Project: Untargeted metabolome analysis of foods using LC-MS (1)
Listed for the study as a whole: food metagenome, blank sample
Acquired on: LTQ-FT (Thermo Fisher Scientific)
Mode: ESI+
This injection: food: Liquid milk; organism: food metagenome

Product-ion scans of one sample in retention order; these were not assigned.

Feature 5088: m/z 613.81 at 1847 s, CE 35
221.214 31
221.904 13
474.025 23
503.768 17
523.290 66
570.499 100
577.035 26
595.364 38

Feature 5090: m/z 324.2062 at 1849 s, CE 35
212.072 2
268.175 100

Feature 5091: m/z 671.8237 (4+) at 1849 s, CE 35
526.599 55
599.224 48
701.554 26
1798.417 24
1918.619 67
1921.891 8
1940.631 16
1942.695 8
1948.859 100
1953.276 20
1964.190 11
1968.547 13
1972.082 15
1978.135 17
1979.406 26
1984.076 27
1985.292 30
1986.459 8
1988.694 14
1994.840 84
1997.348 40
1998.692 7

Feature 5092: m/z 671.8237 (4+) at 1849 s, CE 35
486.010 18
526.516 100
599.209 89
599.907 32
701.628 50
798.695 26
1859.594 31
1875.251 82
1924.290 29
1955.485 38
1964.513 25
1965.482 61
1969.287 28
1981.111 39
1981.906 16
1982.567 16
1984.775 33
1989.397 31
1993.321 24
1994.070 28
1998.805 19
1999.933 13

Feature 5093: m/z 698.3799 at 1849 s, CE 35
226.118 2
297.110 8
313.248 3
340.263 7
368.312 13
384.116 5
411.204 4
438.724 8
439.413 23
481.425 7
495.145 3
507.658 3
509.309 3
524.448 12
534.301 10
550.403 5
552.360 100
610.277 4
627.376 3
662.133 3
680.093 8

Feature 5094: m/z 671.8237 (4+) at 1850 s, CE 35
526.449 43
599.207 56
647.951 7
701.472 29
1781.610 19
1850.174 7
1858.473 33
1917.656 8
1930.783 15
1937.273 7
1946.888 100
1951.364 7
1953.958 42
1964.312 9
1967.302 21
1975.091 19
1979.484 27
1982.136 12
1989.808 9
1997.103 11
1998.446 8
1999.841 85

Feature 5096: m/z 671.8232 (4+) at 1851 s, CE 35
481.757 7
526.547 61
599.206 90
647.697 8
701.797 25
798.530 16
1874.289 17
1882.287 17
1898.988 7
1923.855 15
1925.414 8
1945.305 9
1946.542 10
1953.922 28
1965.067 20
1970.129 16
1984.909 89
1987.078 26
1992.072 12
1993.128 100
1999.094 15
1999.727 24

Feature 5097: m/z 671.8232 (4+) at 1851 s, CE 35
526.356 24
527.052 12
599.228 32
599.860 12
701.437 8
702.043 19
798.710 12
1703.364 10
1814.292 14
1894.784 9
1924.979 7
1939.069 11
1947.383 7
1951.520 24
1959.900 12
1963.564 10
1965.336 7
1970.767 100
1980.497 13
1997.174 13
1998.825 7
1999.827 54

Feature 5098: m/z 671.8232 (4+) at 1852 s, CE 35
526.531 72
599.138 63
599.743 13
701.760 33
798.662 28
1865.826 28
1896.550 21
1914.935 24
1931.252 100
1935.373 19
1936.372 41
1947.553 76
1952.234 15
1958.368 16
1967.425 51
1969.424 34
1972.197 72
1973.046 27
1981.842 47
1988.362 39
1994.284 51
1996.679 44

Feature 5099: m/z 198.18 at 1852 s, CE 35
66.938 11
71.956 8
78.944 16
81.013 30
85.914 22
92.887 50
95.093 8
97.029 100
100.080 24
106.922 28
111.065 55
114.152 12
121.099 48
127.891 16
134.855 13
137.965 8
143.169 16
152.161 19
153.993 30
156.995 43
163.034 75
180.082 91

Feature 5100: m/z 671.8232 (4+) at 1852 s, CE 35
526.550 82
527.283 12
599.394 70
701.701 11
798.809 17
1874.580 34
1898.827 75
1918.871 11
1947.808 21
1952.022 40
1956.002 11
1966.360 65
1972.662 96
1977.224 32
1979.250 16
1984.998 12
1987.925 16
1990.403 100
1991.639 13
1992.820 59
1997.680 28
1998.683 23

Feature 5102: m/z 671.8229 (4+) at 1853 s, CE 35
526.568 100
599.262 75
701.776 42
1856.787 29
1892.582 54
1894.709 22
1912.083 20
1936.932 72
1938.091 21
1952.533 100
1964.698 27
1966.534 21
1969.255 27
1970.815 20
1976.880 35
1983.068 65
1986.066 32
1989.218 36
1991.403 62
1992.096 23
1993.770 34
1997.077 22

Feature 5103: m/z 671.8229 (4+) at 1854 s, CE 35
526.487 37
599.181 22
701.656 15
1869.328 66
1879.815 18
1881.853 19
1902.068 16
1905.062 13
1910.409 21
1929.156 29
1939.103 17
1948.779 17
1975.311 100
1980.484 32
1982.229 25
1983.420 46
1986.954 48
1987.754 66
1988.995 49
1991.542 27
1998.109 23
1999.200 13

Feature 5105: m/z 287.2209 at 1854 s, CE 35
175.004 70
198.764 26
225.081 87
241.026 19
243.752 40
251.127 45
269.722 100

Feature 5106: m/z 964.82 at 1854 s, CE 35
354.821 34
610.019 100
946.287 86

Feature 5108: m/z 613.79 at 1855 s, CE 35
243.240 100
287.083 32
300.350 40
329.172 38
430.251 56
498.058 26
541.950 63
569.151 15

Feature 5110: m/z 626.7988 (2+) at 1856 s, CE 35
369.156 11
385.418 55
495.557 11
513.293 10
537.064 8
579.223 9
606.703 20
611.416 19
618.940 19
642.166 14
662.284 42
712.494 11
723.403 9
740.344 51
786.852 17
833.417 7
851.772 7
868.214 100
884.740 10
901.334 9
1078.458 30
1079.180 6

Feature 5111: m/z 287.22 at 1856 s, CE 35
99.001 6
124.922 14
128.842 4
135.894 3
172.999 3
174.993 13
182.804 5
199.021 6
212.916 4
215.159 8
216.833 7
222.961 8
225.017 4
231.135 3
241.077 29
243.209 4
245.152 3
246.981 3
259.096 23
259.939 3
269.204 100
270.245 3

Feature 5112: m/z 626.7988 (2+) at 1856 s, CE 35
385.427 90
386.433 9
513.517 32
570.316 9
578.391 62
591.212 9
603.188 15
611.237 17
612.409 9
642.381 16
706.286 16
722.856 9
740.437 71
741.548 27
829.195 16
851.254 16
868.338 100
869.334 17
1060.344 11
1061.117 13
1078.363 62
1079.490 27

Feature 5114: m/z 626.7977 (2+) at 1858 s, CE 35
385.487 100
496.457 13
506.789 22
513.637 54
566.857 42
578.378 90
608.990 11
610.057 36
642.725 18
659.733 23
737.295 53
740.363 90
786.550 25
792.509 10
831.194 33
851.290 11
867.726 26
868.332 65
870.886 12
981.571 38
1061.550 17
1078.131 76

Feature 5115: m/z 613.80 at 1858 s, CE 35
310.176 16
331.934 23
443.206 63
468.444 20
490.391 11
505.755 83
513.760 10
521.110 23
527.333 15
528.402 22
547.290 19
547.924 51
571.912 23
584.245 100
585.597 29
594.621 14
609.293 9

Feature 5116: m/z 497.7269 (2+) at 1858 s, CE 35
245.065 9
298.111 7
326.143 100
326.887 7
338.292 11
344.305 12
375.952 5
448.734 4
480.520 6
489.048 19
547.212 5
554.427 9
562.765 5
576.297 4
595.796 7
621.386 5
630.517 5
645.080 4
651.455 98
652.436 19
795.472 6
796.440 4

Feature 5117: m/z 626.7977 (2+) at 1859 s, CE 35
385.367 100
513.017 21
537.370 20
541.253 17
577.768 15
578.938 51
581.266 13
594.562 36
608.937 17
609.874 27
611.351 22
612.737 54
642.195 41
642.879 26
684.988 24
740.247 71
752.841 20
851.345 13
868.459 56
869.479 41
1078.534 83
1079.388 22

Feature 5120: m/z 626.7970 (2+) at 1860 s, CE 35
385.422 100
513.517 19
557.133 14
578.504 34
597.805 8
608.326 6
610.070 13
611.283 26
614.118 6
618.756 7
642.466 26
740.339 39
757.464 8
770.545 6
834.600 7
851.232 9
868.303 83
869.509 6
1006.919 8
1061.484 6
1078.224 55
1079.019 9

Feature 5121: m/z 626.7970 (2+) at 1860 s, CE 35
385.330 72
386.541 14
434.669 6
500.339 9
507.317 5
513.437 29
578.634 26
609.734 19
611.288 18
612.169 7
616.337 17
619.044 14
642.519 9
740.336 39
741.293 17
771.928 6
868.364 100
869.406 28
1061.527 11
1062.384 6
1078.517 44
1079.506 20

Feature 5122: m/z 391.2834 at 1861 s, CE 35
148.990 35
149.953 14
166.823 25
168.040 4
259.075 100
260.816 11
261.791 3
278.967 12
279.937 48
308.818 3
333.089 3
350.980 3
360.171 2
372.843 3
375.171 6
378.362 9
384.052 4

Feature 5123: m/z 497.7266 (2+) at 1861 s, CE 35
245.115 5
298.218 12
326.251 100
338.238 5
343.952 11
375.859 7
425.131 5
448.308 7
474.507 5
479.865 6
489.029 5
542.302 5
554.465 5
579.807 4
582.118 5
633.228 3
640.098 15
651.506 90
652.522 14
701.855 4
770.577 3
792.159 10

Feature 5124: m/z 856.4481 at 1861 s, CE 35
510.372 48
548.419 29
578.634 11
605.449 33
622.670 43
623.301 74
695.901 13
714.713 98
751.593 100
837.928 70
838.725 32
839.337 43

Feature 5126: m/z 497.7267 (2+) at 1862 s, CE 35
245.033 3
298.172 5
316.035 7
326.265 100
327.923 3
344.146 6
407.812 7
448.314 3
458.247 7
467.229 5
475.275 4
484.336 4
488.756 5
510.315 8
596.520 8
621.993 6
638.972 6
651.459 77
652.335 25
750.012 5
751.626 4
796.774 3

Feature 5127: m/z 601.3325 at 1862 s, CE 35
213.219 4
310.191 4
407.341 100
478.712 5
487.429 2
499.922 3
504.118 2
557.493 2
583.822 3
